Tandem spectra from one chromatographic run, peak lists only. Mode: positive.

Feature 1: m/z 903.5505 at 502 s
173.0962=172
177.0885=1000
191.1068=958
193.1198=238
205.1221=150
207.0989=865
223.1304=678
235.1328=264
253.1407=840
283.1506=201
299.1831=97
397.2004=212
559.2665=319
561.2830=373
591.2916=269
605.3085=134
607.3220=104
635.3184=160
637.3359=220
645.3375=123
677.3647=100
721.3932=132

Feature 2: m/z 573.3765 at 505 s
177.0903=12
205.0753=21
340.0988=32
341.1060=25
397.1689=159
415.1798=18
453.1931=15
527.2687=557
573.3759=1000

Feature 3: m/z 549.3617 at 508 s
131.1069=52
163.0729=312
177.0885=985
179.1044=86
193.1200=117
207.0990=1000
209.1149=86
223.1304=470
239.1256=217
251.1255=60
253.1409=839
255.1560=27
263.0168=20
269.1366=178
283.1527=93
301.1606=28
315.1774=133
325.2008=42
355.2081=24
369.2245=68
518.8724=21

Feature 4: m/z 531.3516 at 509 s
59.0501=47
131.1068=50
177.0885=1000
193.1198=203
207.0991=428
223.1305=501
253.1409=391
299.1833=35
333.6758=30

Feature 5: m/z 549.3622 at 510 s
59.0499=21
131.1069=62
163.0729=318
177.0886=1000
179.1045=69
193.1201=85
206.9575=22
207.0992=887
209.1149=73
223.1304=468
239.1250=265
251.1242=36
253.1409=851
255.1558=29
269.1368=151
283.1511=114
285.1656=27
293.1730=28
315.1770=161
369.2253=52

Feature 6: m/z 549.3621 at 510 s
59.0500=31
119.9406=29
131.1068=41
163.0727=371
177.0885=988
179.1042=92
193.1202=83
207.0991=1000
209.1148=113
223.1089=33
223.1304=495
239.1251=250
251.1265=37
253.1409=869
269.1363=143
273.1109=26
283.1530=119
296.2088=25
315.1787=178
333.6649=86
369.2247=60
420.8306=29

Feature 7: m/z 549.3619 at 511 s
120.0048=23
131.1066=44
156.8864=26
163.0730=297
177.0885=1000
179.1044=117
193.1201=71
207.0992=893
209.1148=75
223.1302=449
225.8517=25
239.1254=163
251.1261=37
253.1408=701
255.1565=39
269.1360=149
283.1517=89
293.1724=38
315.1787=117
328.3652=31
369.2241=53

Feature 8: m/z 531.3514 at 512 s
59.0500=38
131.1070=45
177.0885=1000
193.1199=199
207.0992=415
223.1303=497
253.1408=332
299.1832=30
333.6631=31

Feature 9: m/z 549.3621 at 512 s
59.0498=42
131.1069=46
163.0724=300
165.1812=28
177.0886=922
179.1033=62
193.1204=90
205.1737=26
207.0991=1000
209.1151=73
223.1304=449
239.1258=208
251.1245=33
253.1411=724
255.1552=30
269.1357=152
283.1515=133
285.1685=36
315.1783=127
325.1983=54
369.2259=82
486.2548=28

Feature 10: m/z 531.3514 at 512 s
59.0500=33
131.1068=49
177.0885=1000
193.1197=229
207.0990=388
223.1303=503
251.1254=21
253.1410=282
299.1832=31

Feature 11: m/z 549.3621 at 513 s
59.0501=42
126.8492=34
161.9034=32
163.0728=339
177.0885=979
179.1044=91
183.7953=30
193.1203=101
207.0990=1000
209.1149=105
223.1305=492
225.1109=38
239.1252=274
253.1408=771
269.1359=239
283.1518=108
315.1797=136
369.2236=70
504.8982=34

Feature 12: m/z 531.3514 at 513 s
59.0499=46
131.1068=57
177.0885=1000
193.1198=228
207.0991=396
223.1303=484
251.1263=24
253.1409=337
299.1830=39
333.6765=50

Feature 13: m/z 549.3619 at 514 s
131.1078=32
163.0728=305
177.0884=880
179.1040=82
193.1194=88
201.9180=37
207.0991=1000
209.1142=87
223.1306=449
235.1234=36
239.1245=225
253.1406=750
255.1565=34
269.1348=141
283.1507=111
293.1718=33
294.3277=30
315.1782=109
333.6635=114
346.3977=36
369.2250=61
390.4627=35

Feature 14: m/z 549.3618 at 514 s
59.0499=62
66.0444=33
82.9313=35
131.1066=59
163.0728=379
177.0884=1000
179.1029=71
193.1197=108
207.0990=967
209.1146=83
223.1306=475
239.1245=218
251.1249=71
253.1408=821
269.1364=126
283.1520=146
315.1767=87
325.1986=45
333.6930=64
339.9388=42
369.2253=57
529.0045=41

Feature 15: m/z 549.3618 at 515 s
51.0482=29
78.9085=36
131.1069=69
163.0725=289
177.0884=966
179.1043=109
193.1205=68
207.0990=1000
209.1137=89
223.1308=415
239.1253=204
253.1409=728
269.1357=125
276.8836=40
283.1515=72
293.6926=36
315.1779=109
333.6788=111
357.2071=38
369.2254=47

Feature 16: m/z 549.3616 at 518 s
50.0293=42
131.1067=74
163.0729=371
177.0887=904
179.1044=82
193.1204=66
207.0991=1000
209.1153=120
223.1308=435
223.1502=72
231.9881=60
239.1259=311
253.1409=771
256.0454=60
269.1364=125
283.1526=90
315.1790=116
333.6637=214

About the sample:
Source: Lobelia cardinalis
MS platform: Orbitrap Fusion
Material: stem
Setting: botanical garden, adult live plants
Study: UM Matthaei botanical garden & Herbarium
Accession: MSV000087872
